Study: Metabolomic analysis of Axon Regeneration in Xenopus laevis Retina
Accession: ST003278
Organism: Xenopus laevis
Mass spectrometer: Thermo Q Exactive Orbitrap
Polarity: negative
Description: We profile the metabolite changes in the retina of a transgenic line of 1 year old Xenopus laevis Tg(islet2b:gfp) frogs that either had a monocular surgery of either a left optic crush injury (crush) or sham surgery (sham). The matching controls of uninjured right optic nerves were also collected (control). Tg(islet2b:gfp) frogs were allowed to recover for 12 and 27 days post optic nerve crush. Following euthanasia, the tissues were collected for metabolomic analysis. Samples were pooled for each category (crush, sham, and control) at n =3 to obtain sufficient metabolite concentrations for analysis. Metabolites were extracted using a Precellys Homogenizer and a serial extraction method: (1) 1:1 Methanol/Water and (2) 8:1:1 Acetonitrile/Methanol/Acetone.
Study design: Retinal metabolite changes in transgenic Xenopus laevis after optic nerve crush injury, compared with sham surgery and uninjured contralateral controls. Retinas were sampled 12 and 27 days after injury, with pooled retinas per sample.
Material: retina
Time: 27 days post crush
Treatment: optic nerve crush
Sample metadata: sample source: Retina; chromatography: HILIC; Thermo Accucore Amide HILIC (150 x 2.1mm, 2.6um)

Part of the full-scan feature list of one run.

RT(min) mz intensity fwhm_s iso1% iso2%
12.73 177.8441 2.9e3 9 - -
12.83 173.0905 1.6e4 4 - -
12.83 188.8969 4.6e3 8 - -
12.85 82.9528 5.1e4 5 - -
12.87 187.8604 4.6e4 4 - -
12.87 158.8459 4.0e4 5 - -
12.87 255.8221 3.1e4 5 - -
12.87 257.8192 3.0e4 5 - -
12.87 189.8575 2.9e4 4 - -
12.87 136.8621 2.6e4 6 - -
12.87 219.8550 2.5e4 5 - -
12.87 221.8521 2.2e4 5 - -
12.87 170.8701 1.7e4 13 - -
12.87 180.8989 9.3e3 12 - -
12.87 128.9585 9.1e3 6 - -
12.87 184.8858 8.7e3 13 - -
12.87 186.1030 7.7e3 7 - -
12.87 223.8492 7.4e3 4 - -
12.87 174.9554 7.1e3 6 - -
12.87 92.0057 6.4e3 5 - -
12.87 191.8545 6.1e3 9 - -
12.87 200.8050 6.1e3 5 - -
12.87 135.9699 5.5e3 8 - -
12.87 138.8591 5.3e3 5 - -
12.87 203.7986 5.0e3 5 - -
12.87 173.0843 4.5e3 5 - -
12.87 211.0646 4.2e3 6 - -
12.87 129.9747 4.0e3 7 - -
12.87 157.8716 3.7e3 10 - -
12.87 105.9592 2.9e3 10 - -
12.87 150.9407 2.6e3 10 - -
12.87 179.9020 2.5e3 14 - -
12.87 206.0125 2.3e3 14 - -
12.90 160.8425 2.4e4 5 - -
12.90 180.9724 2.4e4 5 - -
12.90 127.0002 2.0e4 5 - -
12.90 248.9605 1.3e4 5 - -
12.90 119.0339 1.3e4 5 - -
12.90 204.9436 1.2e4 13 - -
12.90 136.8609 1.1e4 6 - -
12.90 172.8671 9.9e3 12 - -
12.90 155.8733 9.0e3 4 - -
12.90 381.1602 8.1e3 6 - -
12.90 194.9881 6.8e3 10 - -
12.90 148.0064 5.8e3 6 - -
12.90 194.9147 4.9e3 14 - -
12.90 219.0965 4.2e3 6 - -
12.90 179.8410 3.3e3 8 - -
12.90 177.8440 3.2e3 10 - -
12.90 344.9792 2.8e3 7 - -
12.90 126.8799 2.8e3 12 - -
12.90 238.9315 2.7e3 8 - -
12.90 118.9297 2.6e3 9 - -
12.90 104.9526 2.4e3 17 - -
12.96 190.9279 1.3e4 14 - -
12.97 134.8650 5.3e4 4 - -
12.97 218.0931 4.6e4 4 13 -
12.97 193.8150 4.6e4 4 - -
12.97 235.0834 4.0e4 5 11 -
12.97 136.8620 3.4e4 5 - -
12.97 219.8550 2.7e4 5 - -
12.97 105.0181 2.7e4 4 - -
12.97 207.8362 2.7e4 5 - -
12.97 187.8603 2.5e4 3 - -
12.97 205.8392 2.3e4 5 - -
12.97 221.8520 2.3e4 5 - -
12.97 439.6843 2.0e4 8 - -
12.97 441.6813 2.0e4 4 - -
12.97 259.8164 1.8e4 5 - -
12.97 381.1601 1.5e4 4 - -
12.97 180.9724 1.5e4 4 - -
12.97 136.8609 1.2e4 5 - -
12.97 286.0811 1.2e4 4 - -
12.97 443.6783 1.2e4 4 - -
12.97 155.8732 1.1e4 6 - -
12.97 200.1188 1.1e4 5 - -
12.97 437.6874 1.0e4 8 - -
12.97 214.1345 1.0e4 5 - -
12.97 248.9604 9.8e3 5 - -
12.97 119.0338 9.8e3 5 - -
12.97 148.0064 9.4e3 4 - -
12.97 223.8491 9.0e3 5 - -
12.97 128.9585 8.4e3 4 - -
12.97 123.9009 8.2e3 5 - -
12.97 140.9118 7.6e3 4 - -
12.97 209.8333 7.4e3 5 - -
12.97 262.9763 6.1e3 10 - -
12.97 159.8443 5.9e3 9 - -
12.97 469.7127 5.9e3 9 - -
12.97 142.9088 5.6e3 4 - -
12.97 228.9938 5.5e3 5 - -
12.97 119.9458 5.3e3 6 - -
12.97 383.1573 5.3e3 10 - -
12.97 188.8968 5.1e3 4 - -
12.97 330.9638 5.1e3 9 - -
12.97 471.7096 5.0e3 10 - -
12.97 445.6754 4.8e3 8 - -
12.97 467.7155 4.8e3 12 - -
12.97 182.9879 4.7e3 9 - -
12.97 138.8591 4.3e3 6 - -
12.97 258.8191 3.9e3 8 - -
12.97 236.0959 3.9e3 9 - -
12.97 116.0028 3.8e3 5 - -
12.97 182.0219 3.8e3 13 - -
12.97 157.8702 3.7e3 12 - -
12.97 253.8268 3.6e3 9 - -
12.97 166.9147 3.3e3 14 - -
12.97 231.0707 3.3e3 5 - -
12.97 256.8219 3.0e3 9 - -
12.97 162.9020 2.9e3 5 - -
12.97 125.8981 2.8e3 5 - -
12.97 284.0809 2.4e3 9 - -
12.97 232.1089 2.4e3 9 - -
12.99 82.9528 5.1e4 5 - -
12.99 102.9556 5.7e3 6 - -
13.01 105.0181 1.5e4 7 - -
13.10 84.9499 4.8e4 4 - -
13.10 201.8015 4.3e4 4 - -
13.10 256.0495 4.2e4 4 13 27
13.10 134.8640 3.7e4 5 - -
13.10 218.0931 3.4e4 4 - -
13.10 82.9706 2.9e4 4 - -
13.10 210.0613 2.9e4 4 - -
13.10 92.0058 2.6e4 4 - -
13.10 255.8221 2.5e4 4 - -
13.10 219.8550 2.5e4 4 - -
13.10 221.8520 2.4e4 4 - -
13.10 257.8192 2.4e4 4 - -
13.10 134.8650 2.2e4 3 - -
13.10 235.0834 2.0e4 4 - -
13.10 193.8150 2.0e4 4 - -
13.10 173.0906 2.0e4 5 - -
13.10 158.8458 1.8e4 4 - -
13.10 119.0339 1.7e4 4 - -
13.10 92.9268 1.5e4 5 - -
13.10 136.8621 1.4e4 4 - -
13.10 441.6812 1.3e4 5 - -
13.10 94.9893 1.1e4 9 - -
13.10 128.9585 1.0e4 4 - -
13.10 259.8163 1.0e4 4 - -
13.10 93.0067 9.6e3 5 - -
13.10 94.9238 9.4e3 5 - -
13.10 443.6784 8.8e3 7 - -
13.10 166.8324 8.3e3 5 - -
13.10 136.8609 7.8e3 4 - -
13.10 223.8491 7.1e3 4 - -
13.10 248.9604 5.9e3 4 - -
13.10 381.1602 5.9e3 4 - -
13.10 116.0028 2.7e3 6 - -
13.11 134.8636 1.9e4 6 - -
13.11 186.1030 4.5e3 5 - -
13.18 256.0495 3.4e4 4 - -
13.18 84.9499 2.9e4 4 - -
13.18 82.9706 2.7e4 4 - -
13.18 218.0931 2.6e4 4 - -
13.18 257.8191 2.0e4 4 - -
13.18 255.8220 1.9e4 4 - -
13.18 92.0057 1.8e4 4 - -
13.18 221.8520 1.6e4 4 - -
13.18 158.8458 1.5e4 4 - -
13.18 119.0338 1.1e4 4 - -
13.18 258.0465 1.1e4 4 - -
13.18 92.9267 9.8e3 4 - -
13.18 166.8323 8.0e3 5 - -
13.25 218.0929 2.8e4 4 23 -
13.25 129.9746 4.0e3 3 - -
13.25 135.9698 3.7e3 7 - -
13.27 205.8392 5.2e4 5 - -
13.27 235.0834 4.8e4 6 11 -
13.27 84.9499 4.7e4 6 - -
13.27 441.6813 4.1e4 6 5 65
13.27 82.9706 4.0e4 4 - -
13.27 259.8163 3.9e4 5 - -
13.27 439.6843 3.5e4 7 - -
13.27 92.0058 3.3e4 6 - -
13.27 92.9267 2.3e4 6 - -
13.27 170.8700 2.2e4 7 - -
13.27 437.6874 1.9e4 4 - -
13.27 155.8732 1.7e4 6 - -
13.27 180.8989 1.7e4 6 - -
13.27 159.8443 1.6e4 7 - -
13.27 469.7126 1.4e4 4 - -
13.27 381.1602 1.4e4 6 33 30
13.27 174.9553 1.1e4 6 - -
13.27 194.9881 1.1e4 6 - -
13.27 286.0809 1.1e4 4 - -
13.27 445.6753 9.4e3 5 - -
13.27 186.1029 9.3e3 4 - -
13.27 138.8590 9.0e3 3 - -
13.27 194.9147 8.9e3 6 - -
13.27 200.1188 8.8e3 6 - -
13.27 471.7095 8.6e3 4 - -
13.27 125.8992 7.4e3 4 - -
13.27 186.8829 7.4e3 6 - -
13.27 177.8440 6.9e3 4 - -
13.27 416.6084 6.8e3 4 - -
13.27 418.6054 6.7e3 5 - -
13.27 228.9938 6.6e3 6 - -
13.27 107.9926 6.5e3 6 - -
13.27 256.8218 6.5e3 5 - -
13.27 465.7185 5.9e3 6 - -
13.27 125.8980 5.8e3 4 - -
13.27 191.8544 5.8e3 9 - -
13.27 142.9088 5.5e3 6 - -
13.27 179.8412 5.4e3 5 - -
13.27 179.9020 4.9e3 6 - -
13.27 420.6026 4.9e3 6 - -
13.27 253.8268 4.9e3 5 - -
13.27 415.6471 4.6e3 18 - -
13.27 261.8133 4.2e3 4 - -
13.27 154.8976 3.9e3 13 - -
13.27 217.8596 3.9e3 4 - -
13.27 206.9441 3.8e3 12 - -
13.27 256.9941 3.6e3 4 - -
13.27 167.9309 3.4e3 9 - -
13.27 157.8621 3.3e3 4 - -
13.27 305.9633 3.3e3 6 - -
13.27 196.9118 3.3e3 10 - -
13.27 298.0964 3.2e3 4 - -
13.27 163.8460 3.1e3 4 - -
13.27 182.8993 3.1e3 13 - -
13.27 178.9422 3.1e3 6 - -
13.27 447.6725 2.9e3 13 - -
13.27 159.8779 2.7e3 6 - -
13.27 192.9283 2.6e3 7 - -
13.27 172.9405 2.6e3 6 - -
13.27 218.8168 2.6e3 4 - -
13.27 142.8957 2.5e3 6 - -
13.27 128.8769 2.5e3 10 - -
13.27 417.6442 2.5e3 17 - -
13.27 172.8704 2.5e3 3 - -
13.27 225.7955 2.5e3 9 - -
13.29 136.8620 5.5e4 6 - -
13.29 219.8549 5.1e4 5 - -
13.29 207.8362 4.6e4 6 - -
13.29 221.8520 4.5e4 5 - -
13.29 187.8603 4.2e4 4 - -
13.29 180.9723 3.5e4 5 - -
13.29 189.8574 2.8e4 6 - -
13.29 127.0002 2.8e4 4 - -
13.29 102.9556 2.2e4 5 - -
13.29 136.8609 2.1e4 6 - -
13.29 123.9010 2.0e4 5 - -
13.29 119.0338 2.0e4 6 - -
13.29 190.9278 1.8e4 4 - -
13.29 128.9585 1.7e4 6 - -
13.29 223.8491 1.7e4 6 - -
13.29 248.9604 1.6e4 6 - -
13.29 172.8671 1.5e4 6 - -
13.29 209.8333 1.5e4 6 - -
13.29 204.9436 1.4e4 6 - -
13.29 94.9238 1.1e4 6 - -
13.29 467.7156 9.9e3 5 - -
13.29 184.8858 9.0e3 4 - -
13.29 262.9762 8.7e3 6 - -
13.29 214.1345 8.5e3 6 - -
13.29 140.9118 7.7e3 6 - -
13.29 119.9458 6.9e3 6 - -
13.29 170.9434 6.6e3 7 - -
13.29 182.8960 6.4e3 10 - -
13.29 189.9309 6.1e3 6 - -
13.29 316.9479 5.8e3 6 - -
13.29 173.0843 5.7e3 5 - -
13.29 188.9711 5.6e3 7 - -
13.29 330.9637 5.3e3 4 - -
13.29 238.9315 5.2e3 5 - -
13.29 169.8732 5.1e3 14 - -
13.29 218.9594 4.8e3 4 - -
13.29 203.9466 4.7e3 6 - -
13.29 236.0957 4.6e3 5 - -
13.29 223.7983 4.1e3 6 - -
13.29 126.8799 3.9e3 5 - -
13.29 250.1116 3.8e3 7 - -
13.29 150.9406 3.8e3 4 - -
13.29 150.8857 3.8e3 12 - -
13.29 171.8702 3.7e3 5 - -
13.29 265.8510 3.7e3 13 - -
13.29 307.9608 3.0e3 13 - -
13.29 105.9592 2.9e3 6 - -
13.29 203.8438 2.9e3 6 - -
13.29 127.8962 2.9e3 13 - -
13.29 325.1844 2.8e3 17 - -
13.29 344.9792 2.5e3 6 - -
13.29 258.9160 2.5e3 7 - -
13.29 141.0159 2.4e3 7 - -
13.29 116.9713 2.4e3 5 - -
13.32 789.4067 2.4e3 8 - -
13.36 164.8357 3.6e4 7 - -
13.38 187.8604 2.3e4 8 - -
13.38 259.0499 3.8e3 13 - -
13.41 259.8163 4.0e4 5 - -
13.41 158.8458 3.9e4 6 - -
13.41 198.8079 2.8e4 7 - -
13.41 443.6784 2.4e4 5 - -
13.41 123.9010 2.1e4 5 - -
13.41 223.8491 1.9e4 7 - -
13.41 163.8386 1.8e4 5 - -
13.41 209.8333 1.7e4 7 - -
13.41 437.6874 1.7e4 7 - -
13.41 286.0811 1.3e4 7 9 -
13.41 186.1030 1.2e4 5 - -
13.41 467.7156 1.1e4 8 - -
13.41 162.8414 1.1e4 6 - -
13.41 469.7126 1.0e4 8 - -
13.41 129.9747 1.0e4 5 - -
13.41 445.6755 1.0e4 8 - -
13.41 125.8992 9.9e3 5 - -
13.41 148.0064 9.7e3 7 - -
13.41 190.9279 9.5e3 8 - -
13.41 258.8190 9.3e3 6 - -
13.41 211.0647 8.7e3 8 - -
13.41 138.8591 7.9e3 5 - -
13.41 253.8268 7.6e3 5 - -
13.41 116.0028 7.3e3 14 - -
13.41 182.0219 7.2e3 4 - -
13.41 411.6530 6.9e3 17 - -
13.41 146.9650 6.6e3 5 - -
13.41 177.8441 6.4e3 8 - -
13.41 421.2269 6.3e3 8 - -
13.41 188.8969 6.0e3 5 - -
13.41 117.9998 5.7e3 18 - -
13.41 222.0800 5.1e3 7 - -
13.41 279.8667 5.0e3 12 - -
13.41 280.0700 4.9e3 7 - -
13.41 166.8341 4.7e3 6 - -
13.41 152.8828 4.6e3 9 - -
13.41 157.8700 4.3e3 5 - -
13.41 182.9879 4.3e3 7 - -
13.41 281.8637 4.0e3 8 - -
13.41 153.8677 3.9e3 6 - -
13.41 163.8461 3.9e3 6 - -
13.41 278.0732 3.9e3 8 - -
13.41 162.9020 3.7e3 6 - -
13.41 232.1088 3.6e3 6 - -
13.41 254.9971 3.6e3 6 - -
13.41 197.0379 3.6e3 13 - -
13.41 190.8939 3.6e3 6 - -
13.41 121.9429 3.4e3 9 - -
13.41 256.9942 3.4e3 8 - -
13.41 70.9447 3.4e3 12 - -
13.41 166.9147 3.3e3 22 - -
13.41 199.0350 3.3e3 10 - -
13.41 135.0748 3.2e3 8 - -
13.41 473.7066 3.2e3 17 - -
13.41 174.0939 3.2e3 9 - -
13.41 118.9296 3.1e3 19 - -
13.41 161.8489 3.1e3 4 - -
13.41 159.8685 3.1e3 12 - -
13.41 384.9356 3.1e3 17 - -
13.41 168.9118 3.0e3 22 - -
13.41 409.6562 2.9e3 10 - -
13.41 231.0708 2.9e3 13 - -
13.41 284.0809 2.8e3 12 - -
13.41 233.9181 2.7e3 7 - -
13.41 72.9418 2.6e3 10 - -
13.41 238.0929 2.5e3 15 - -
13.41 211.9730 2.5e3 5 - -
13.41 311.1689 2.5e3 9 - -
13.46 84.9499 5.4e4 3 - -
13.46 82.9706 5.0e4 5 - -
13.46 92.9267 2.5e4 4 - -
13.46 259.8163 2.1e4 3 - -
13.46 94.9238 1.6e4 4 - -
13.46 93.0067 1.4e4 8 - -
13.46 94.9893 1.1e4 5 - -
13.46 107.9927 1.0e4 3 - -
13.46 413.6500 7.2e3 14 - -
13.46 88.0027 4.5e3 6 - -
13.46 96.9863 3.2e3 18 - -
13.46 96.9209 2.9e3 17 - -
13.53 193.8150 3.6e4 4 - -
13.53 82.9706 3.4e4 4 - -
13.53 259.8163 2.4e4 3 - -
13.53 92.9268 2.0e4 4 - -
13.53 119.0338 2.0e4 4 - -
13.53 161.8414 1.6e4 3 - -
13.53 94.9238 1.1e4 12 - -
13.53 159.8443 1.0e4 4 - -
13.53 166.8323 9.7e3 4 - -
13.53 155.8732 7.4e3 5 - -
13.53 188.8969 7.2e3 4 - -
13.53 116.0028 5.9e3 14 - -
13.62 218.0932 3.5e4 7 14 -
13.62 221.8521 3.3e4 4 - -
13.62 219.8550 3.2e4 4 - -
13.62 193.8150 3.1e4 7 - -
13.62 207.8363 3.0e4 4 - -
13.62 205.8392 2.9e4 6 - -
13.62 92.0058 2.3e4 6 - -
13.62 180.9724 2.2e4 6 - -
13.62 92.9268 2.0e4 6 - -
13.62 259.8163 1.9e4 5 - -
13.62 102.9556 1.9e4 4 - -
13.62 158.8459 1.7e4 4 - -
13.62 258.0466 1.6e4 7 - -
13.62 128.9585 1.6e4 4 - -
13.62 119.0339 1.4e4 6 - -
13.62 161.8415 1.4e4 4 - -
13.62 127.0002 1.3e4 4 - -
13.62 248.9605 1.3e4 4 - -
